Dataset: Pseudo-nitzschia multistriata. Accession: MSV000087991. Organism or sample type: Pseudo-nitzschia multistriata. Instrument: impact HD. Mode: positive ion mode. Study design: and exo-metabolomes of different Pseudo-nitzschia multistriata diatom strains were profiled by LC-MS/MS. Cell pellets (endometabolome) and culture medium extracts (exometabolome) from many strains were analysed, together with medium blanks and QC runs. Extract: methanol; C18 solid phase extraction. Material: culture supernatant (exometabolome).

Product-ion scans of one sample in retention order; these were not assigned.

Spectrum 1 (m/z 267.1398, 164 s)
intense (over 33%): 91.0101 / 95.0064 / 105.0295 / 107.0456 / 109.0254 / 109.0623 / 119.0478 / 121.0642 / 123.0434 / 131.0488 / 133.0652 / 135.0451 / 137.0609 / 145.0675 / 147.0852 / 149.0642 / 151.0426 / 157.0687 / 159.0864 / 161.0661 / 163.0803 / 189.1007 / 207.0572
moderate (8 to 33%): 93.0272 / 107.0085 / 129.0336 / 173.0678 / 191.0798

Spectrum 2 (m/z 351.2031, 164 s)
intense (over 33%): 99.0028 / 105.0296 / 107.0453 / 109.0245 / 111.0414 / 119.0477 / 121.0628 / 123.0425 / 131.0502 / 133.0653 / 135.0454 / 143.0516 / 145.0678 / 147.0473 / 147.0835 / 149.0632 / 151.0426 / 153.0589 / 157.0698 / 159.0851 / 161.0651 / 171.0872 / 173.1018 / 175.0815 / 187.0849 / 189.1018 / 349.1870 / 351.2008

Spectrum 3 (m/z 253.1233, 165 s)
intense (over 33%): 105.0297 / 107.0457 / 109.0610 / 119.0472 / 121.0644 / 123.0435 / 131.0492 / 133.0652 / 135.0453 / 149.0638 / 159.0858 / 161.0652
moderate (8 to 33%): 81.0233 / 91.0116 / 93.0271 / 95.0437 / 109.0248 / 111.0401 / 121.0257 / 137.0258 / 137.0605 / 147.0501 / 147.0841 / 151.0786 / 171.0861 / 175.0839 / 177.0982 / 193.0970

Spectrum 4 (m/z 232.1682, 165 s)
intense (over 33%): 88.0315 / 91.0116 / 105.0298 / 106.0469 / 117.0326 / 129.0334 / 155.0526 / 171.1091 / 178.0487 / 191.0592 / 203.0599 / 204.0667 / 205.0763 / 217.0782 / 218.0846
moderate (8 to 33%): 115.0164 / 128.0264 / 131.0133 / 131.0502 / 143.0511 / 144.0235 / 145.0324 / 145.0678 / 173.0666 / 190.0507 / 192.0608 / 202.0536 / 216.0716

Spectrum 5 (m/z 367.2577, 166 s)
intense (over 33%): 109.0256 / 111.0405 / 119.0475 / 121.0279 / 121.0632 / 123.0437 / 129.0549 / 131.0494 / 133.0288 / 133.0642 / 135.0455 / 137.0626 / 139.0404 / 145.0678 / 147.0478 / 149.0634 / 151.0434 / 151.0790 / 159.0847 / 161.0650 / 163.0801 / 165.0612 / 171.0887 / 175.0823 / 187.0847 / 191.0798 / 205.0972 / 365.1856

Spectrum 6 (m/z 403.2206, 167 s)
intense (over 33%): 331.1961 / 403.2207
moderate (8 to 33%): 332.1993
faint (up to 8%): 95.0434 / 107.0458 / 109.0257 / 109.0613 / 111.0405 / 121.0650 / 123.0424 / 133.0650 / 135.0453 / 137.0618 / 145.0668 / 147.0457 / 149.0628 / 153.0589 / 155.0751 / 157.0720 / 159.0849 / 161.0644 / 175.0825 / 179.0773 / 201.0672 / 301.2115 / 329.1796 / 333.1986 / 401.2052

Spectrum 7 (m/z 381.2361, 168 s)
intense (over 33%): 107.0453 / 109.0244 / 119.0476 / 123.0434 / 133.0654 / 135.0455 / 137.0610 / 145.0679 / 149.0620 / 159.0850 / 160.0127 / 182.0211 / 250.0933
moderate (8 to 33%): 106.0251 / 111.0043 / 121.0637 / 139.0417 / 144.0141 / 147.0838 / 151.0418 / 153.0588 / 157.0690 / 161.0658 / 163.0815 / 165.0605 / 175.0837 / 194.0230 / 379.2006

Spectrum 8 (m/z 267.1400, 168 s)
intense (over 33%): 91.0099 / 93.0266 / 95.0439 / 105.0289 / 107.0454 / 109.0253 / 109.0610 / 111.0413 / 119.0476 / 121.0641 / 123.0428 / 133.0650 / 135.0463 / 137.0617 / 145.0677 / 147.0842 / 149.0632 / 157.0695 / 159.0844 / 161.0641 / 163.0807 / 173.1039 / 191.0445 / 207.0538
moderate (8 to 33%): 131.0495 / 135.0817 / 143.0534 / 151.0433

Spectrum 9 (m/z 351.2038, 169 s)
intense (over 33%): 123.0430 / 143.0262 / 149.0637 / 189.0387 / 217.0375 / 233.1674 / 304.0931
moderate (8 to 33%): 107.0454 / 109.0249 / 119.0469 / 121.0639 / 131.0494 / 133.0662 / 135.0452 / 135.0822 / 145.0679 / 151.0438 / 159.0851 / 161.0641 / 163.0804 / 171.0872 / 173.0665 / 175.0813 / 187.0842 / 217.1346 / 234.1704 / 349.1860 / 351.2009

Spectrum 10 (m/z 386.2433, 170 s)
intense (over 33%): 95.0433 / 97.0219 / 106.0245 / 107.0454 / 109.0605 / 111.0410 / 119.0468 / 121.0641 / 123.0437 / 129.0539 / 132.0094 / 133.0298 / 135.0455 / 137.0606 / 144.0138 / 145.0677 / 147.0487 / 153.0583 / 160.0116 / 161.0659 / 163.0791 / 165.0608 / 179.0775 / 185.0676 / 187.0838 / 191.0585 / 267.1409 / 351.2044

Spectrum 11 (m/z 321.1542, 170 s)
intense (over 33%): 91.0099 / 93.0268 / 95.0423 / 105.0295 / 107.0454 / 111.0410 / 119.0473 / 121.0280 / 121.0641 / 123.0433 / 131.0503 / 133.0655 / 135.0454 / 137.0605 / 143.0517 / 145.0677 / 147.0465 / 147.0821 / 149.0634 / 151.0441 / 157.0694 / 159.0850 / 161.0649 / 163.0443 / 171.0861 / 173.0657 / 185.1053 / 321.1516

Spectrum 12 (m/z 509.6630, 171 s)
intense (over 33%): 160.0118
moderate (8 to 33%): 106.0250 / 113.9984 / 161.0155 / 320.0919
faint (up to 8%): 113.0205 / 123.0428 / 127.0383 / 135.0446 / 139.0400 / 144.0130 / 153.0591 / 161.0380 / 162.0084 / 169.0588 / 173.0409 / 175.0821 / 179.0765 / 204.0549 / 217.0415 / 255.0966 / 259.0523 / 265.1213 / 321.0923 / 333.0785 / 337.1182 / 453.1529 / 507.2562

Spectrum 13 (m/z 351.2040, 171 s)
intense (over 33%): 143.0268 / 189.0390 / 217.0371 / 233.1680 / 304.0922
moderate (8 to 33%): 105.0290 / 107.0451 / 116.0111 / 119.0473 / 121.0638 / 123.0433 / 133.0655 / 135.0458 / 137.0617 / 145.0671 / 147.0831 / 149.0631 / 157.0706 / 159.0854 / 161.0656 / 163.0814 / 171.0265 / 177.0984 / 217.1353 / 234.1706 / 305.0964 / 349.1841 / 351.2032

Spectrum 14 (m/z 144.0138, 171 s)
intense (over 33%): 112.9901
moderate (8 to 33%): 111.9825 / 113.9957 / 125.9993 / 144.0138
faint (up to 8%): 70.9488 / 80.0041 / 91.0112 / 114.9877 / 115.0148 / 128.0270

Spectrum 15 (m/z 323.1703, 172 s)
intense (over 33%): 105.0296 / 107.0447 / 109.0250 / 109.0612 / 111.0049 / 119.0474 / 121.0276 / 121.0644 / 123.0435 / 125.0594 / 131.0492 / 133.0658 / 135.0454 / 137.0612 / 145.0671 / 147.0482 / 147.0827 / 149.0635 / 151.0423 / 159.0863 / 161.0657 / 163.0806 / 171.0871 / 175.0825 / 179.0789 / 187.0847 / 189.1013 / 233.1320

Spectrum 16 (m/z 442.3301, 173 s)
intense (over 33%): 95.0421 / 97.0229 / 105.0295 / 107.0452 / 109.0250 / 109.0605 / 115.0363 / 117.0530 / 121.0639 / 123.0437 / 133.0644 / 135.0449 / 135.0827 / 137.0620 / 139.0413 / 144.0141 / 149.0623 / 151.0430 / 153.0589 / 159.0871 / 161.0645 / 163.0813 / 173.0655 / 175.0818 / 179.0786 / 193.0952 / 203.0807 / 205.0964

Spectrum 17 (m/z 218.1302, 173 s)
intense (over 33%): 91.0103 / 105.0291 / 117.0315 / 129.0338 / 145.0677
moderate (8 to 33%): 103.0138 / 115.0144 / 119.0491 / 128.0253 / 130.0410 / 132.0465 / 133.0288 / 143.0516 / 157.0711 / 159.0853 / 216.1153 / 218.1303
faint (up to 8%): 79.0070 / 131.0139 / 131.0474 / 133.0655 / 141.0371 / 145.0318 / 159.0497 / 161.0297 / 169.0745 / 172.9296 / 187.0814

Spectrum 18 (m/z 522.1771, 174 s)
intense (over 33%): 160.0116 / 174.0290 / 217.0369 / 304.0928
moderate (8 to 33%): 106.0246 / 113.9986 / 123.0432 / 128.0160 / 143.0267 / 151.0437 / 153.0590 / 173.0425 / 189.0390 / 191.0565 / 201.0393 / 259.0514 / 305.0951 / 331.1058 / 333.0760 / 519.2956 / 520.3061
faint (up to 8%): 121.0639 / 144.0136 / 145.0666 / 147.0833 / 149.0621 / 161.0144 / 213.0403

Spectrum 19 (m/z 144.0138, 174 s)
intense (over 33%): 112.9904
moderate (8 to 33%): 111.9824 / 113.9929 / 126.0016 / 144.0148
faint (up to 8%): 80.0045 / 85.9750 / 114.9884 / 115.0165 / 127.0035 / 128.0262 / 129.0327

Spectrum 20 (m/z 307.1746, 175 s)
intense (over 33%): 123.0421 / 135.0448 / 151.0430 / 161.0651 / 187.0841 / 189.0638
moderate (8 to 33%): 105.0295 / 107.0454 / 121.0634 / 133.0297 / 133.0655 / 137.0618 / 143.0506 / 145.0669 / 147.0475 / 149.0632 / 159.0484 / 159.0863 / 163.0456 / 173.0656 / 175.0821 / 177.0623 / 185.0684 / 186.0748 / 201.1004 / 212.0953 / 227.1207 / 245.1325

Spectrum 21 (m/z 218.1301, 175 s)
intense (over 33%): 91.0109 / 105.0291 / 117.0317 / 129.0332 / 145.0675
moderate (8 to 33%): 115.0159 / 128.0254 / 130.0393 / 131.0490 / 143.0518 / 157.0693 / 218.1308
faint (up to 8%): 81.0228 / 92.0144 / 103.0126 / 106.0320 / 118.0336 / 119.0477 / 126.0543 / 133.0288 / 141.0364 / 145.0317 / 146.0717 / 159.0862 / 169.0717 / 176.0787 / 187.0816 / 216.1147

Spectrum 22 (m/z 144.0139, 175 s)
intense (over 33%): 111.9828 / 112.9903
moderate (8 to 33%): 125.9999 / 144.0147
faint (up to 8%): 71.9528 / 80.0036 / 113.9772 / 113.9907 / 114.9848 / 115.0163 / 128.0259

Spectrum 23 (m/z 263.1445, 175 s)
intense (over 33%): 107.0089 / 161.0649 / 165.0241
moderate (8 to 33%): 91.0108 / 105.0298 / 107.0447 / 109.0243 / 119.0476 / 121.0276 / 121.0637 / 123.0437 / 131.0494 / 133.0659 / 135.0455 / 143.0523 / 145.0669 / 147.0475 / 149.0636 / 159.0566 / 159.0861 / 207.0759 / 263.1443
faint (up to 8%): 133.0282 / 137.0619 / 147.0833 / 155.0519 / 179.0396 / 203.1180

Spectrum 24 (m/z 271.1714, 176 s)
intense (over 33%): 107.0450 / 109.0616 / 121.0633 / 149.0997
moderate (8 to 33%): 83.0409 / 91.0111 / 93.0265 / 95.0424 / 105.0292 / 119.0476 / 123.0433 / 123.0789 / 125.0580 / 132.0080 / 133.0655 / 135.0446 / 135.0828 / 137.0621 / 145.0669 / 147.0842 / 157.0697 / 159.0863 / 169.0560 / 173.1029 / 177.0994 / 189.1369 / 197.0541 / 256.1021

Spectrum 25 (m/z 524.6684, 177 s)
intense (over 33%): 160.0117 / 333.0771
moderate (8 to 33%): 106.0245 / 113.9983 / 161.0152 / 200.2127 / 201.0402 / 259.0523 / 334.0792
faint (up to 8%): 107.0275 / 137.0615 / 144.0146 / 162.0075 / 163.0542 / 167.0771 / 169.0554 / 173.0423 / 191.0540 / 200.0124 / 208.0841 / 213.0432 / 217.0398 / 241.0396 / 248.0815 / 260.0558 / 324.1224 / 350.1042 / 381.1476

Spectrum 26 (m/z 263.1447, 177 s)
intense (over 33%): 107.0092 / 161.0657 / 165.0243 / 207.0774
moderate (8 to 33%): 91.0104 / 105.0291 / 119.0477 / 121.0633 / 123.0436 / 131.0497 / 133.0289 / 133.0657 / 159.0597 / 159.0855 / 179.0414
faint (up to 8%): 93.0266 / 108.0131 / 116.0237 / 117.0323 / 121.0287 / 145.0678 / 146.0394 / 147.0471 / 149.0633 / 162.0686 / 166.0284 / 187.1204 / 208.0794

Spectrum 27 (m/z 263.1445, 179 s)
intense (over 33%): 107.0091 / 161.0645 / 165.0242 / 207.0761
moderate (8 to 33%): 91.0108 / 105.0294 / 107.0446 / 109.0609 / 119.0476 / 121.0261 / 121.0635 / 123.0441 / 129.0334 / 131.0510 / 133.0287 / 133.0653 / 135.0448 / 143.0519 / 145.0670 / 146.0390 / 147.0482 / 147.0832 / 149.0630 / 157.0704 / 159.0568 / 159.0848 / 162.0669 / 179.0422

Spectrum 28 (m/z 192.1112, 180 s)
intense (over 33%): 91.0107 / 119.0121
moderate (8 to 33%): 109.0253
faint (up to 8%): 79.0089 / 92.0128 / 93.0248 / 95.0415 / 103.0132 / 105.0047 / 105.0281 / 107.0086 / 107.0462 / 115.0142 / 116.0192 / 120.0164 / 121.0271 / 122.0617 / 123.0440 / 133.0659 / 135.0457 / 137.0587 / 142.0406 / 145.0306 / 145.0688 / 147.0826 / 151.0778 / 161.0522 / 192.1115

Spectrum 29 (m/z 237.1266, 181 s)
intense (over 33%): 107.0089
moderate (8 to 33%): 91.0108 / 95.0068 / 105.0277 / 107.0451 / 119.0472 / 121.0277 / 121.0654 / 133.0286 / 135.0457
faint (up to 8%): 103.0129 / 108.0138 / 109.0254 / 109.0593 / 117.0325 / 123.0458 / 128.0261 / 131.0508 / 133.0636 / 137.0619 / 145.0676 / 147.0475 / 147.0819 / 149.0595 / 159.0861 / 161.0639 / 175.0301 / 175.0821

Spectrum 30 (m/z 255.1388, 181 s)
intense (over 33%): 107.0453 / 109.0613 / 111.0420 / 125.0592 / 135.0451 / 137.0618 / 139.0405 / 149.0993 / 151.1155 / 167.1134 / 195.1118
moderate (8 to 33%): 93.0263 / 95.0432 / 104.9933 / 105.0295 / 110.0645 / 119.0476 / 121.0276 / 121.0641 / 123.0437 / 123.0795 / 133.0647 / 135.0823 / 153.0588 / 175.1197 / 177.0975 / 191.1149 / 212.1756

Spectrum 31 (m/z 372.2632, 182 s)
intense (over 33%): 89.0158 / 121.0274 / 133.0297 / 133.0508 / 135.0452 / 149.0630 / 161.0654 / 175.0828 / 267.1402 / 281.1573
moderate (8 to 33%): 107.0088 / 119.0472 / 147.0478 / 147.0836 / 165.0604 / 176.0874 / 219.1148 / 253.1240 / 268.1438 / 282.1611
faint (up to 8%): 93.0269 / 105.0293 / 123.0427 / 134.0331 / 136.0485 / 162.0690 / 205.0972 / 237.1277

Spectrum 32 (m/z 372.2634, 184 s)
intense (over 33%): 133.0294 / 133.0504 / 135.0455 / 149.0631 / 161.0650 / 175.0828 / 267.1405 / 281.1575
moderate (8 to 33%): 89.0158 / 107.0090 / 121.0271 / 147.0474 / 147.0842 / 176.0871 / 219.1147 / 253.1234 / 268.1431 / 282.1607
faint (up to 8%): 105.0292 / 119.0477 / 123.0429 / 134.0333 / 136.0489 / 150.0659 / 162.0677 / 165.0607 / 205.0968 / 237.1264

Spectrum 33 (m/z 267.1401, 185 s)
intense (over 33%): 91.0104 / 104.9945 / 105.0286 / 107.0098 / 107.0444 / 109.0609 / 119.0476 / 121.0641 / 123.0438 / 133.0647 / 135.0452 / 135.0823
moderate (8 to 33%): 81.0244 / 95.0426 / 109.0257 / 115.0150 / 117.0312 / 121.0274 / 131.0493 / 137.0614 / 139.0406 / 145.0674 / 147.0838 / 149.0983 / 159.0853 / 163.0804 / 173.1045 / 193.0746

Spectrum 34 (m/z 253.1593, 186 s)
intense (over 33%): 81.0249 / 91.0107 / 95.0428 / 98.9421 / 104.9937 / 105.0295 / 107.0453 / 109.0620 / 119.0472 / 121.0639 / 125.0586 / 133.0664 / 135.0807 / 137.0610 / 147.0834 / 149.0993 / 159.0871 / 175.1201 / 177.0979
moderate (8 to 33%): 93.0263 / 109.0266 / 111.0404 / 123.0436 / 123.0792 / 131.0495 / 135.0459 / 145.0669 / 161.1029

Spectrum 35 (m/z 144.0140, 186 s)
intense (over 33%): 111.9823 / 112.9903 / 144.0138
moderate (8 to 33%): 114.9863 / 126.0005
faint (up to 8%): 70.9462 / 80.0026 / 84.9682 / 98.9829 / 113.9948 / 115.0170 / 128.0271

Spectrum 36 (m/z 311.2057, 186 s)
intense (over 33%): 209.0930
moderate (8 to 33%): 95.0437 / 105.0290 / 107.0449 / 109.0247 / 109.0616 / 111.0042 / 119.0475 / 121.0636 / 123.0430 / 123.0792 / 131.0500 / 133.0658 / 135.0455 / 135.0820 / 137.0612 / 145.0684 / 147.0832 / 149.0630 / 149.1001 / 153.0226 / 159.0855 / 163.0797 / 191.0799 / 201.1386 / 210.0964 / 223.1108 / 237.0904

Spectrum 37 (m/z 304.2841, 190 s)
intense (over 33%): 91.0110 / 212.2127 / 304.2848
moderate (8 to 33%): 213.2168
faint (up to 8%): 92.0140 / 95.0439 / 105.0297 / 107.0463 / 119.0481 / 123.0430 / 133.0666 / 145.0681 / 147.0846 / 151.0433 / 157.0698 / 159.0863

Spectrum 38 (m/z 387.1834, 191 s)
intense (over 33%): 174.9866 / 331.1180
moderate (8 to 33%): 175.9895 / 192.9999 / 231.0571 / 275.0495
faint (up to 8%): 83.0042 / 95.0430 / 101.0191 / 107.0459 / 109.0617 / 121.0632 / 123.0429 / 123.0798 / 133.0669 / 135.0824 / 137.0619 / 139.0780 / 145.0675 / 147.0837 / 151.0792 / 151.1161 / 155.0749 / 227.0237 / 305.2314 / 331.1748 / 332.1210 / 385.2454

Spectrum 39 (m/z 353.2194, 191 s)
intense (over 33%): 95.0429 / 105.0298 / 107.0456 / 109.0610 / 119.0478 / 121.0633 / 123.0432 / 123.0793 / 125.0591 / 133.0659 / 135.0445 / 135.0807 / 137.0621 / 145.0680 / 147.0475 / 147.0848 / 149.0641 / 149.1007 / 161.0646 / 163.0806 / 173.1043 / 175.1200 / 179.0784 / 191.0804 / 307.1948
moderate (8 to 33%): 109.0261 / 111.0416 / 121.0272

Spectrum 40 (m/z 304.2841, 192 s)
intense (over 33%): 91.0105 / 95.0435 / 107.0451 / 121.0631 / 159.0859 / 212.2132 / 304.2848
moderate (8 to 33%): 93.0260 / 105.0292 / 109.0610 / 119.0474 / 123.0425 / 123.0787 / 133.0671 / 137.0614 / 143.0505 / 145.0694 / 147.0475 / 147.0853 / 149.0620 / 151.0433 / 157.0699 / 161.0661 / 161.1003 / 169.0714 / 175.0481 / 177.0989 / 229.1409

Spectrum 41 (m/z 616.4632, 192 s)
intense (over 33%): 117.0526 / 123.0437 / 165.0606 / 175.1038 / 285.0760 / 333.1891 / 335.2057 / 613.3331
moderate (8 to 33%): 107.0464 / 109.0251 / 115.0358 / 139.0421 / 149.0632 / 155.0389 / 155.0748 / 159.0861 / 169.0545 / 211.1122 / 251.1448 / 286.0797 / 305.1579 / 305.1939 / 313.2223 / 331.1714 / 335.1690 / 361.1930 / 363.2007 / 540.0016

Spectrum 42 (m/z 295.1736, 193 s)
intense (over 33%): 95.0436 / 105.0301 / 107.0445 / 109.0618 / 119.0477 / 121.0637 / 123.0070 / 123.0427 / 133.0659 / 137.0250 / 137.0615 / 147.0840 / 151.0785 / 161.0649 / 165.0240 / 175.0832 / 179.0783 / 193.0948 / 221.0940
moderate (8 to 33%): 93.0277 / 100.9821 / 109.0256 / 123.0805 / 131.0491 / 135.0453 / 153.0225 / 159.0863 / 214.0153

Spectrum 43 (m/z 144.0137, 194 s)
intense (over 33%): 111.9822 / 112.9903
moderate (8 to 33%): 113.9941 / 126.0003 / 144.0140
faint (up to 8%): 70.9471 / 80.0035 / 85.9733 / 98.9872 / 115.0156 / 128.0253 / 129.0289 / 130.0413

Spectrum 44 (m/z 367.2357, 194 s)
intense (over 33%): 107.0453 / 109.0612 / 121.0633 / 123.0428 / 135.0818 / 137.0606 / 159.0846
moderate (8 to 33%): 93.0264 / 95.0430 / 105.0286 / 109.0252 / 111.0407 / 119.0475 / 123.0790 / 125.0576 / 133.0652 / 135.0451 / 145.0678 / 147.0839 / 149.0629 / 149.1001 / 161.0655 / 161.0991 / 163.0817 / 165.0971 / 173.1029 / 175.0837 / 179.0792

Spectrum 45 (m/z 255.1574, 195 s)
intense (over 33%): 93.0274 / 95.0426 / 107.0456 / 109.0611 / 121.0639 / 123.0796 / 135.0819 / 149.0996 / 255.1570
moderate (8 to 33%): 67.0049 / 79.0081 / 81.0245 / 83.0406 / 91.0112 / 119.0472 / 129.0352 / 133.0652 / 137.0617 / 137.0967 / 147.0859 / 155.0531 / 161.1025 / 163.1159 / 180.0607 / 205.1689 / 229.0087 / 240.0765 / 253.1476

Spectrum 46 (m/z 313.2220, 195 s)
intense (over 33%): 93.0261 / 95.0431 / 107.0455 / 109.0614 / 119.0478 / 121.0634 / 123.0434 / 123.0796 / 135.0823 / 137.0618 / 147.0839 / 149.0991
moderate (8 to 33%): 81.0245 / 105.0297 / 117.0315 / 125.0583 / 129.0344 / 131.0500 / 133.0654 / 139.0762 / 143.0518 / 145.0679 / 149.0646 / 157.0703 / 159.0854 / 161.1031 / 165.0980 / 177.0976

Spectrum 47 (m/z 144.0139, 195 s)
intense (over 33%): 111.9827 / 112.9903
moderate (8 to 33%): 113.9940 / 126.0002 / 144.0145
faint (up to 8%): 71.9567 / 97.9642 / 98.9841 / 114.9878 / 115.0175 / 128.0257

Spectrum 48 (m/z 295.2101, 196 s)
intense (over 33%): 83.0402 / 95.0428 / 105.0284 / 107.0454 / 109.0609 / 111.0417 / 119.0476 / 121.0639 / 123.0428 / 133.0651 / 135.0825 / 137.0616 / 145.0682 / 147.0837 / 149.1006 / 193.0948
moderate (8 to 33%): 79.0075 / 81.0238 / 93.0280 / 123.0784 / 125.0595 / 131.0510 / 135.0460 / 159.0863 / 161.0660 / 161.1012 / 165.0619 / 175.0834

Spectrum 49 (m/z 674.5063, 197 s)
intense (over 33%): 115.0370 / 117.0532 / 175.1039 / 335.2053
moderate (8 to 33%): 97.0227 / 101.0183 / 121.0631 / 123.0431 / 153.0604 / 159.0842 / 161.0632 / 233.1531 / 249.1283 / 257.1094 / 305.1940 / 314.2880 / 315.1770 / 317.1961 / 337.2249 / 347.1663 / 347.2080 / 359.2079 / 361.2250 / 363.2041 / 377.2191 / 379.2311 / 671.4105 / 672.4075

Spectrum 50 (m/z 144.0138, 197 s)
intense (over 33%): 111.9820 / 112.9900
moderate (8 to 33%): 125.9993 / 144.0137
faint (up to 8%): 70.9468 / 84.9677 / 85.9748 / 98.9828 / 113.9940 / 114.9855 / 121.9258 / 127.0037 / 128.0266

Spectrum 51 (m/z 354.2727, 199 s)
intense (over 33%): 103.0344
moderate (8 to 33%): 87.0003 / 101.0550 / 109.0615 / 163.1027
faint (up to 8%): 83.0397 / 89.0155 / 95.0432 / 97.0223 / 104.0384 / 104.9924 / 105.0300 / 107.0308 / 107.0435 / 119.0328 / 119.0475 / 121.0632 / 123.0434 / 123.0795 / 125.0608 / 133.0650 / 135.0820 / 137.0614 / 147.0833 / 149.1003 / 159.0859 / 161.1012 / 175.1173
